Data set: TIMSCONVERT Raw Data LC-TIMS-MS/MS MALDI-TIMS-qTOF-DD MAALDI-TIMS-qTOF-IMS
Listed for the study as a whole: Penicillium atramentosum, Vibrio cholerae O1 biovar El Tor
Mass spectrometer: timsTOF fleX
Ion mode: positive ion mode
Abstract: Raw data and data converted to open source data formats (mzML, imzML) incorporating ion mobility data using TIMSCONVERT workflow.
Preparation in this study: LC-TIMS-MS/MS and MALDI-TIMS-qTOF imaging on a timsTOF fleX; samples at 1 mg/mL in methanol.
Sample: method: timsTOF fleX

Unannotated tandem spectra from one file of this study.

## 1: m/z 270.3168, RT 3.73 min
Peak m/z  Abund
270.301   183
270.314   190
270.317   927
270.319   680
270.322   999
270.324   257

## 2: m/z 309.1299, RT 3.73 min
Peak m/z  Abund
110.976   109
113.964   153
136.084   153
157.128   119
193.114   133
202.845   115
227.042   165
250.836   177
250.886   149
267.017   225
267.019   161
267.112   155
309.130   412
309.133   999

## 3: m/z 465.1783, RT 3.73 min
Peak m/z  Abund
97.970    457
110.978   318
126.019   194
129.973   323
141.961   139
336.201   308
338.198   184
339.257   129
383.207   263
418.216   134
423.318   209
425.219   278
425.226   462
425.229   999

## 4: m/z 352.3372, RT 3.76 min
Peak m/z  Abund
97.102    207
99.063    262
113.080   255
115.096   189
130.114   189
171.161   166
253.242   212
255.250   242
311.312   421
311.315   999
311.321   454
329.318   156
329.329   315
329.338   182

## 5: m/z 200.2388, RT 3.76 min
Peak m/z  Abund
114.131   156
116.147   124
200.236   252
200.239   524
200.241   999

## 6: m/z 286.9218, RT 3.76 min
Peak m/z  Abund
112.991   428
127.077   281
129.892   221
130.890   295
133.103   309
150.095   216
160.021   309
162.939   249
165.965   285
178.894   364
193.085   309
204.890   999
204.894   253
246.163   309

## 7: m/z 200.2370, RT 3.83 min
Peak m/z  Abund
116.144   78
200.236   343
200.239   556
200.241   999

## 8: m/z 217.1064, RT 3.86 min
Peak m/z  Abund
98.977    440
117.934   272
133.929   223
138.951   386
156.962   292
176.932   599
217.102   208
217.105   490
217.107   979
217.109   999

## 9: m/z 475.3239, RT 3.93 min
Peak m/z  Abund
336.775   89
356.178   96
393.057   124
417.192   87
475.327   999

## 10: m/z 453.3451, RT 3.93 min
Peak m/z  Abund
96.080    173
97.070    192
114.094   243
114.096   147
150.093   132
223.092   185
338.212   158
435.318   138
435.325   143
435.345   183
453.342   411
453.345   999
453.348   922
453.352   232

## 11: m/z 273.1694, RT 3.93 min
Peak m/z  Abund
114.919   159
114.921   169
116.915   161
116.932   129
151.045   119
191.939   129
203.975   129
216.023   118
233.014   146
233.060   112
255.013   148
273.166   248
273.169   999
273.172   912

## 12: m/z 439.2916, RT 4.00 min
Peak m/z  Abund
98.062    519
149.015   173
211.141   251
211.146   204
211.148   999
229.156   198
229.159   148
326.211   185
326.214   484
382.248   204
395.174   254
398.852   214
439.294   484
439.297   437
